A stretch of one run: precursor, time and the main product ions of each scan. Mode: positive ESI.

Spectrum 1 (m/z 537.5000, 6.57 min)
# m/z;intensidade
56.059;5
57.076;4
67.051;8
69.070;7
71.091;9
79.056;16
81.073;57
81.113;12
83.089;3
85.105;21
95.088;100
97.108;7
99.067;12
99.114;4
109.106;49
123.119;9
124.125;5
141.174;6
147.087;12
151.155;3
159.909;3
196.934;5
279.177;3
323.919;5
393.270;4
457.243;6
483.766;3
491.076;3

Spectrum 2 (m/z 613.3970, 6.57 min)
# m/z;intensidade
81.077;2
83.089;2
84.084;74
85.078;2
94.069;1
95.090;6
97.070;2
98.988;4
103.043;7
111.095;5
129.107;19
130.089;2
135.121;2
137.141;3
147.122;1
155.020;2
165.169;2
169.093;2
186.117;8
187.115;2
203.145;1
283.113;2
313.282;100
314.281;15
314.300;5
314.308;3
315.293;5
352.287;2

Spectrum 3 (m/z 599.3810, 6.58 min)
# m/z;intensidade
69.071;2
81.074;4
83.089;5
84.086;8
85.087;3
90.956;3
93.071;4
95.086;10
97.106;8
109.104;1
109.148;2
111.081;3
111.119;2
123.120;4
129.108;10
137.141;5
151.149;2
186.115;2
187.121;2
213.079;5
243.236;14
244.237;1
266.075;2
284.101;2
299.269;100
300.271;14
300.918;2
357.150;2

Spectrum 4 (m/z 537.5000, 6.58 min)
# m/z;intensidade
67.061;6
69.069;7
71.091;10
81.074;31
83.085;10
85.105;14
91.055;4
95.090;100
97.100;6
97.107;7
98.111;5
99.085;3
99.116;3
109.105;44
111.125;7
123.123;14
137.137;16
147.082;6
147.126;3
151.015;3
152.904;5
237.133;3
279.912;3
295.225;5
370.185;4
376.200;4
394.263;12
457.350;7

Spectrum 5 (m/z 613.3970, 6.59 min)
# m/z;intensidade
71.089;2
79.053;2
84.049;2
84.085;69
85.090;5
86.100;2
93.098;2
94.071;2
95.064;2
95.089;4
97.107;3
98.982;4
101.111;4
103.044;3
103.063;2
111.097;6
112.079;2
123.124;3
129.107;24
130.112;2
186.120;7
204.128;3
257.265;2
300.270;2
313.283;100
314.286;20
368.315;2
613.391;2

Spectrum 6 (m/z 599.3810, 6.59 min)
# m/z;intensidade
67.057;2
69.072;3
83.090;3
84.084;11
85.106;2
93.076;3
95.090;14
97.068;3
97.102;4
99.120;2
104.083;2
109.105;15
123.122;4
125.141;2
129.107;3
137.137;10
184.075;2
186.119;4
243.240;14
244.236;2
266.087;3
283.261;2
299.266;100
300.269;22
301.129;4
301.275;4
367.235;3
378.109;3

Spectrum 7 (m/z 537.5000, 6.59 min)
# m/z;intensidade
67.058;7
69.070;4
71.087;9
78.046;5
79.059;4
81.073;26
83.093;31
85.104;25
89.061;5
91.053;5
93.074;10
95.090;100
96.095;16
97.097;4
97.107;5
109.105;59
110.108;14
112.123;5
123.120;14
147.082;4
158.962;5
211.104;6
221.231;8
253.962;4
337.909;4
392.321;5
428.986;8
477.812;8

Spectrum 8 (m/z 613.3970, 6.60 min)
# m/z;intensidade
57.052;1
83.053;1
84.085;79
85.089;2
86.102;2
95.090;2
101.114;1
102.061;3
102.113;1
103.044;2
104.050;1
109.104;2
111.094;3
112.080;2
129.104;13
155.018;3
186.116;6
203.148;2
239.239;2
240.237;2
257.249;2
313.282;100
314.285;16
315.287;2
343.304;1
375.156;1
463.485;1
495.206;1

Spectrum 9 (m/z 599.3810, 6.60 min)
# m/z;intensidade
56.062;2
81.076;5
81.102;3
83.091;3
84.088;4
85.107;6
95.083;2
96.092;3
97.060;3
97.106;3
109.104;13
111.115;2
112.128;3
123.120;5
129.110;6
137.139;4
152.146;4
166.027;2
167.099;3
181.193;4
212.166;4
219.055;2
243.221;3
243.238;12
299.266;100
300.273;13
304.888;2
494.894;3

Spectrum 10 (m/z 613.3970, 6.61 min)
# m/z;intensidade
57.071;2
84.049;2
84.085;80
85.103;2
86.100;6
94.071;3
95.091;6
98.990;2
102.060;4
103.042;3
111.097;3
123.121;2
129.105;11
169.090;2
203.145;4
239.239;2
240.243;5
247.088;3
257.254;2
266.083;6
283.117;3
286.835;3
313.282;100
314.288;12
315.284;3
343.270;2
358.136;2
518.737;2

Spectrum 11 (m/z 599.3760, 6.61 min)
# m/z;intensidade
81.064;7
81.074;9
83.088;7
84.079;7
84.089;8
85.086;2
85.104;14
86.109;3
95.091;10
97.106;6
98.995;3
109.107;2
110.067;2
111.099;4
111.124;2
129.105;2
165.059;3
171.122;3
173.105;2
243.236;9
244.239;2
284.094;3
285.107;2
285.229;3
299.265;100
300.275;10
301.144;3
538.504;3

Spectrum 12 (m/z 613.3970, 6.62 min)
# m/z;intensidade
84.048;8
84.085;65
85.092;3
86.099;9
95.087;3
102.059;4
103.046;10
109.106;2
111.094;4
125.137;2
129.099;4
129.108;9
130.104;2
136.078;2
144.072;1
155.015;3
186.115;6
203.144;3
240.245;2
257.247;2
266.091;5
284.102;2
301.127;3
313.282;100
314.285;15
347.191;2
536.780;2
595.375;4

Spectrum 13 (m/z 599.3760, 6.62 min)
# m/z;intensidade
81.073;6
84.082;12
93.074;4
95.087;22
99.120;7
103.039;5
105.080;3
109.109;10
123.119;11
125.142;2
129.108;7
131.110;2
136.118;5
137.141;9
152.059;2
185.144;2
186.114;2
243.241;19
244.248;2
284.098;6
299.269;100
300.242;3
300.273;24
359.135;2
363.127;2
376.103;2
469.008;2
501.311;3

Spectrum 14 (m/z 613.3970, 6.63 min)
# m/z;intensidade
81.073;3
84.049;8
84.085;70
86.100;5
88.113;3
95.095;3
101.114;4
102.059;10
103.042;7
111.098;8
129.109;8
131.093;4
131.117;2
132.110;5
139.115;3
154.087;3
169.083;2
186.111;3
187.123;3
200.192;4
204.126;10
221.149;4
258.251;4
283.097;3
283.115;2
313.281;100
314.288;22
578.373;2

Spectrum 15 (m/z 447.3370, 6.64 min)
# m/z;intensidade
77.043;19
79.057;29
81.074;25
91.058;60
93.074;45
95.090;51
105.073;100
107.087;23
119.092;53
129.074;20
131.090;56
133.105;46
143.091;38
145.107;72
146.110;22
147.122;38
157.108;44
169.107;34
171.120;35
173.138;20
183.120;32
184.132;21
185.142;32
195.126;22
197.139;37
209.133;20
211.155;24
222.145;19

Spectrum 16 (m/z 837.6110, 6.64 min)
# m/z;intensidade
81.073;2
83.089;5
84.086;4
85.104;2
95.090;11
97.105;3
109.105;5
111.121;3
123.121;3
129.105;2
137.138;1
151.151;1
207.215;1
239.239;3
283.112;2
284.099;1
299.273;3
301.121;3
313.281;1
537.501;100
538.504;29
538.744;1
539.498;4

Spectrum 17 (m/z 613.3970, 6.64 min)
# m/z;intensidade
83.087;5
84.049;8
84.084;70
85.033;3
86.100;14
95.090;2
97.107;2
102.057;13
103.042;2
109.108;3
110.110;2
111.096;3
129.106;18
137.136;1
186.121;5
187.087;2
198.237;2
199.155;3
204.131;2
221.157;3
221.231;2
239.247;1
245.221;6
313.284;100
314.283;7
314.301;3
314.311;2
363.247;2

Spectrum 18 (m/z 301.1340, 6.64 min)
# m/z;intensidade
84.084;100
85.085;11
85.099;2
86.062;2
94.068;3
98.991;15
101.113;2
111.094;6
116.036;2
123.084;5
130.086;3
149.050;2
155.017;4
165.977;3
166.020;2
195.016;2
199.160;2
256.278;2
261.171;2

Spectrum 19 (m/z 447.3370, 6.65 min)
# m/z;intensidade
91.056;58
93.073;77
95.089;52
105.074;100
107.090;34
117.072;29
119.090;49
121.105;28
129.073;18
131.089;43
133.106;34
143.091;39
145.105;91
146.107;27
147.122;16
155.088;16
157.106;34
159.122;28
168.096;18
169.106;30
171.121;25
173.137;21
181.109;16
183.122;30
185.139;30
195.126;22
197.138;23
199.152;22

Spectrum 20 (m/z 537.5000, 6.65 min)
# m/z;intensidade
57.075;8
68.061;8
69.076;12
81.075;46
83.087;18
85.033;6
85.107;20
94.078;7
95.091;100
96.092;6
97.108;19
109.105;17
110.108;18
121.105;10
161.140;7
171.119;16
196.947;7
257.137;6
264.262;6
301.124;6
352.164;6
353.903;6
378.273;28
407.263;17
410.279;9
419.136;7
485.766;6
535.347;8

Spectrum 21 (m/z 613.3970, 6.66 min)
# m/z;intensidade
71.091;2
83.090;2
84.048;3
84.085;48
86.101;12
95.090;4
102.057;3
103.040;2
109.106;4
119.057;2
123.119;4
129.108;18
130.113;2
140.031;8
186.112;10
221.151;3
225.145;2
240.243;3
250.885;4
266.084;3
313.283;100
314.286;21
315.294;7
342.270;2
364.966;3
497.362;4
499.896;2
596.373;3

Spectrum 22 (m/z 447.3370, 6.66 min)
# m/z;intensidade
79.057;35
91.058;80
93.074;89
95.090;73
105.074;98
107.093;37
117.077;38
119.089;63
131.089;84
133.106;54
142.080;26
143.090;54
145.108;100
147.119;44
157.106;48
159.122;62
169.107;34
171.122;67
181.106;35
183.123;41
185.139;35
195.121;32
196.128;28
197.137;51
198.146;32
199.157;36
211.156;31
223.155;48

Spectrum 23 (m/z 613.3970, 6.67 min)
# m/z;intensidade
83.093;6
84.049;5
84.085;97
86.100;21
101.107;3
102.057;12
109.106;6
111.094;18
129.105;15
139.123;3
183.011;4
185.135;3
186.121;8
227.185;3
240.239;5
246.203;3
266.097;6
301.124;3
313.280;100
313.316;4
314.288;23
315.284;6
357.136;3
362.192;3
375.177;3
423.691;3
490.191;3
517.768;4

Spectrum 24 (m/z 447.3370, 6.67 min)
# m/z;intensidade
79.059;24
91.057;39
92.061;20
93.073;75
95.091;37
105.074;53
107.089;39
117.074;24
119.089;31
129.076;24
131.090;62
133.107;60
143.092;30
145.106;100
147.121;30
157.106;31
159.122;35
164.089;21
169.108;29
171.108;19
183.121;29
185.141;49
195.123;26
197.141;49
199.152;48
225.173;18
235.158;23
251.180;18

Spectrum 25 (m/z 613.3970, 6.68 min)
# m/z;intensidade
79.057;4
83.083;4
84.049;8
84.083;59
85.085;8
86.099;18
95.087;9
102.057;23
109.100;3
109.130;3
110.109;3
111.093;8
123.121;3
129.109;6
132.111;4
186.115;3
204.131;3
205.202;4
223.211;5
240.254;3
245.182;8
245.195;4
250.021;4
313.283;100
314.290;29
357.156;3
375.162;4
518.765;5

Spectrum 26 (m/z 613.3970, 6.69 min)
# m/z;intensidade
69.072;3
84.049;13
84.085;56
86.099;19
95.089;5
102.061;7
103.038;5
109.101;6
110.100;4
111.094;9
121.104;3
124.093;3
129.110;15
131.144;3
132.102;4
185.128;3
186.119;10
187.126;4
189.105;6
200.980;3
204.131;6
240.238;7
281.011;7
313.281;100
314.287;20
338.011;3
342.256;6
430.954;6

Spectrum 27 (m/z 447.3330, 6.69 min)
# m/z;intensidade
77.039;21
81.073;22
91.058;60
93.073;80
95.089;39
105.073;84
107.089;31
117.074;28
119.089;67
131.091;29
133.106;40
143.090;24
145.106;100
147.122;30
155.088;37
157.107;27
159.122;42
160.126;28
161.136;30
169.107;34
183.123;40
185.138;39
195.118;30
197.139;28
199.154;21
211.155;28
221.137;30
237.167;27

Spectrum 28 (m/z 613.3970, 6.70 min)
# m/z;intensidade
84.049;22
84.083;100
85.089;6
86.100;12
86.112;4
102.060;13
103.043;4
107.062;3
109.106;4
111.092;4
111.123;3
129.106;27
139.114;3
144.064;8
155.013;5
156.104;3
186.120;4
189.172;3
197.129;5
199.190;6
204.131;6
219.210;3
239.241;4
240.237;8
250.972;3
283.110;4
313.283;92
314.285;12

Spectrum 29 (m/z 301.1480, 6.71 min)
# m/z;intensidade
71.088;3
73.042;13
84.084;100
85.087;3
91.056;16
94.069;3
98.987;6
103.042;4
118.079;14
130.089;16
133.108;3
135.085;3
143.094;4
152.003;4
186.121;4
195.125;3
200.935;3
202.055;4
203.864;3
208.877;3
209.875;4
225.057;5
225.890;3
256.266;4
256.287;3

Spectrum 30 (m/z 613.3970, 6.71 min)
# m/z;intensidade
69.074;4
84.046;9
84.086;58
85.085;6
86.101;23
95.093;6
102.064;25
109.111;5
111.097;8
114.095;4
129.106;16
132.108;4
170.117;3
183.072;3
186.115;4
188.179;12
205.204;6
209.070;3
223.212;5
237.230;4
240.238;14
313.281;100
313.331;8
313.890;5
314.298;17
342.280;8
370.265;6
579.336;5

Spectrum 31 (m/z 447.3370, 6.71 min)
# m/z;intensidade
77.042;19
91.059;51
93.074;77
95.089;42
105.074;66
107.089;45
109.103;21
117.073;32
119.089;63
129.073;28
130.083;18
131.090;64
133.108;42
143.091;51
145.105;100
147.122;42
155.091;22
157.105;55
159.118;30
169.106;34
171.121;35
183.123;34
185.131;18
195.123;18
197.137;35
199.154;24
223.154;28
235.155;25

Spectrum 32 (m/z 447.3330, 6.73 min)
# m/z;intensidade
91.057;40
93.074;54
95.089;28
105.075;100
107.089;48
109.103;21
119.089;40
121.105;31
129.071;39
131.093;37
133.106;56
143.091;31
145.107;76
147.123;51
155.090;18
157.107;46
159.121;42
171.124;46
181.110;19
182.113;29
183.122;29
184.122;18
185.140;37
187.154;38
195.125;21
197.137;34
198.143;32
213.173;18

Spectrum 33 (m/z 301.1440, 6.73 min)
# m/z;intensidade
73.043;3
81.039;4
84.084;100
85.089;14
89.075;3
91.055;6
98.990;13
102.067;3
103.036;3
112.080;3
121.099;3
130.090;8
130.946;3
137.009;3
155.012;6
156.101;3
185.060;3
191.086;3
209.101;3
243.125;5
267.086;3

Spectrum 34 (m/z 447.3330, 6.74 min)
# m/z;intensidade
81.075;30
91.059;58
93.073;62
95.088;43
105.074;100
107.090;41
117.073;34
119.090;55
129.076;39
131.090;62
133.105;80
143.091;43
145.107;72
147.122;29
155.090;34
157.107;26
159.128;31
169.109;47
171.124;37
173.140;30
181.108;25
183.123;59
185.138;48
195.121;25
197.140;35
209.135;59
235.154;31
251.182;25

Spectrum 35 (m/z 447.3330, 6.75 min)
# m/z;intensidade
91.058;43
93.074;94
95.088;45
105.074;73
107.089;58
117.072;43
119.089;48
121.104;28
129.072;47
131.091;61
133.107;83
134.109;23
143.088;21
145.105;100
147.119;38
155.092;32
157.105;56
159.122;81
169.107;39
170.113;22
171.122;50
182.110;24
183.122;33
185.136;46
195.125;43
196.121;23
197.137;40
199.156;38

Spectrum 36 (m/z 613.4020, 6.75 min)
# m/z;intensidade
84.049;6
84.086;60
85.086;7
86.098;11
89.063;6
95.089;13
98.991;5
101.111;5
102.058;14
102.066;5
112.069;6
125.061;6
129.106;19
144.043;5
186.114;7
186.125;5
199.198;5
221.158;6
259.192;7
266.087;10
294.003;16
313.285;100
314.287;32
328.195;5
340.115;5
370.261;14
514.786;5
596.522;6

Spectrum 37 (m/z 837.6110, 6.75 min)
# m/z;intensidade
81.072;4
82.079;1
83.090;2
84.085;4
85.104;3
95.089;12
97.105;5
109.102;8
111.120;2
123.121;5
125.137;2
129.104;3
137.135;2
186.118;1
207.217;1
214.052;1
239.241;2
283.108;2
299.272;2
301.124;4
398.190;3
407.201;1
537.503;100
537.592;2
538.500;24
539.491;2
539.642;1

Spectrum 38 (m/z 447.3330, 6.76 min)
# m/z;intensidade
91.059;45
93.075;42
95.090;33
105.074;100
107.089;27
115.059;23
117.076;29
119.090;56
129.075;22
131.089;42
133.105;24
143.093;33
145.107;55
146.109;28
147.121;32
155.090;36
157.107;29
159.123;33
169.106;25
171.122;38
185.138;47
195.124;24
197.138;21
199.154;39
207.125;23
211.155;28
225.167;30
281.240;24

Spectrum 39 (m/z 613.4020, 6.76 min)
# m/z;intensidade
83.090;6
84.084;100
85.084;4
86.100;19
87.105;4
94.070;5
95.086;6
102.058;9
111.097;12
129.101;4
129.109;4
145.109;3
173.110;4
186.119;17
240.234;13
241.227;4
257.258;6
283.117;6
303.129;4
313.283;65
314.276;11
314.294;7
315.301;5
378.095;6
387.151;4
418.080;4
419.749;3
517.774;4

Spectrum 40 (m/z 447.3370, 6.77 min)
# m/z;intensidade
81.075;18
91.059;44
93.073;80
95.090;48
105.073;100
107.090;42
109.105;17
119.089;55
121.107;17
133.104;17
141.076;19
143.092;23
145.106;82
147.120;29
155.089;33
157.107;34
159.123;37
169.103;28
170.117;14
171.121;31
183.121;35
185.139;36
195.128;15
197.136;17
199.152;23
209.136;15
211.152;34
237.167;15

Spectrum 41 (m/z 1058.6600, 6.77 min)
# m/z;intensidade
127.089;1
391.278;1
463.263;1
475.223;1
481.273;1
594.365;2
671.449;1
707.447;6
708.451;2
742.493;3
814.475;7
815.473;1
816.505;1
832.483;2
927.539;1
945.577;4
946.587;1
970.661;1
986.671;2
1058.658;100

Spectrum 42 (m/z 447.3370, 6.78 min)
# m/z;intensidade
84.084;20
91.059;54
93.074;75
95.090;42
105.074;100
107.089;59
109.106;23
117.076;44
119.091;68
121.104;45
129.075;35
131.091;46
133.104;42
143.091;50
145.106;83
147.120;34
155.090;42
157.106;43
159.120;24
161.135;21
169.105;48
171.124;56
183.119;49
185.137;43
187.155;47
197.138;41
199.154;20
225.170;22

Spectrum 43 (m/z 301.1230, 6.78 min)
# m/z;intensidade
84.086;100
95.090;5
96.095;5
98.986;34
115.069;5
136.030;5
149.936;6
155.022;8
160.075;5
191.089;12
201.929;5
202.875;5
204.180;7
207.130;6
209.097;10
210.113;8
221.976;6
256.270;5
284.088;5
288.864;9

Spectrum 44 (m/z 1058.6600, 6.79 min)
# m/z;intensidade
358.135;1
463.258;1
558.488;1
594.353;1
594.377;1
594.401;1
595.368;1
671.435;1
707.443;3
708.417;1
716.465;1
742.486;4
743.485;1
744.491;1
814.478;5
815.479;3
832.482;1
945.568;4
946.578;3
986.681;1
987.693;1
1030.666;1
1040.647;1
1058.657;100

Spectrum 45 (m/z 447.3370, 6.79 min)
# m/z;intensidade
81.075;31
91.059;46
93.073;45
95.091;40
105.074;84
107.089;66
119.090;36
131.091;51
133.106;42
135.123;35
142.079;41
143.089;45
145.107;96
157.106;23
159.120;64
161.140;23
169.106;53
171.122;100
173.136;31
181.106;27
182.114;26
183.122;32
185.139;68
187.156;30
197.138;28
199.155;29
209.138;26
239.183;27

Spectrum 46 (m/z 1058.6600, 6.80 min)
# m/z;intensidade
296.141;1
391.272;1
463.262;1
482.286;1
516.236;1
594.344;5
594.379;1
656.431;1
671.444;3
699.456;1
707.442;6
708.449;2
742.487;3
743.501;1
744.497;1
798.498;1
814.478;5
815.481;1
816.498;3
816.546;1
832.469;1
833.441;2
945.565;6
946.577;1
947.584;3
986.656;2
1030.698;1
1058.659;100

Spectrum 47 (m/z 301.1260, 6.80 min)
# m/z;intensidade
69.078;6
84.085;100
93.069;6
98.990;11
116.041;5
119.090;5
128.054;5
130.092;5
143.093;5
145.108;5
147.127;5
148.921;11
149.068;6
153.076;5
175.110;5
180.919;5
181.947;5
188.007;5
202.938;13
209.107;5
209.877;5
210.102;7
211.089;6
218.902;5
225.173;6
241.221;5
246.102;5

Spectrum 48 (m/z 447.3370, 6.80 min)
# m/z;intensidade
91.059;52
93.074;40
95.090;36
105.074;60
107.089;58
109.105;18
117.074;23
119.089;59
121.102;22
129.074;22
131.091;41
133.105;34
143.090;37
145.106;100
147.124;34
155.090;27
157.106;22
159.122;19
169.102;40
171.120;26
181.108;22
183.126;37
185.141;20
196.129;17
197.139;19
199.154;27
209.136;20
237.173;24

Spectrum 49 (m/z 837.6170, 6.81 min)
# m/z;intensidade
69.073;3
81.073;3
82.074;1
83.090;7
84.084;2
95.090;13
97.104;3
109.105;9
123.122;3
125.138;2
137.136;4
151.156;2
176.164;1
186.120;4
197.202;1
239.247;6
299.273;2
301.120;7
313.276;2
385.271;2
470.395;3
501.599;3
537.500;100
538.504;29
538.570;1
539.513;6
684.270;1
712.927;1

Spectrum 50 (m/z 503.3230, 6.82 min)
# m/z;intensidade
83.054;7
83.086;5
84.049;13
92.057;6
93.072;6
127.080;5
147.090;13
163.122;9
201.132;11
235.152;6
247.210;7
253.131;5
269.045;6
278.212;5
280.205;5
291.215;5
328.217;16
370.131;8
371.168;6
381.981;8
409.058;7
425.802;7
443.004;5
459.334;100
460.339;6
460.356;14
461.333;15
463.321;8

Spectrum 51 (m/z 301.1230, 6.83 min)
# m/z;intensidade
81.072;9
84.085;100
85.084;7
91.059;6
94.071;4
95.092;3
98.992;3
103.059;3
118.091;4
129.102;3
130.084;4
131.091;3
132.085;3
133.057;3
133.096;14
147.085;3
152.064;3
157.109;3
176.082;3
182.102;8
183.120;3
186.121;3
192.082;14
200.933;4
212.237;4
227.893;4
247.147;3
286.283;3
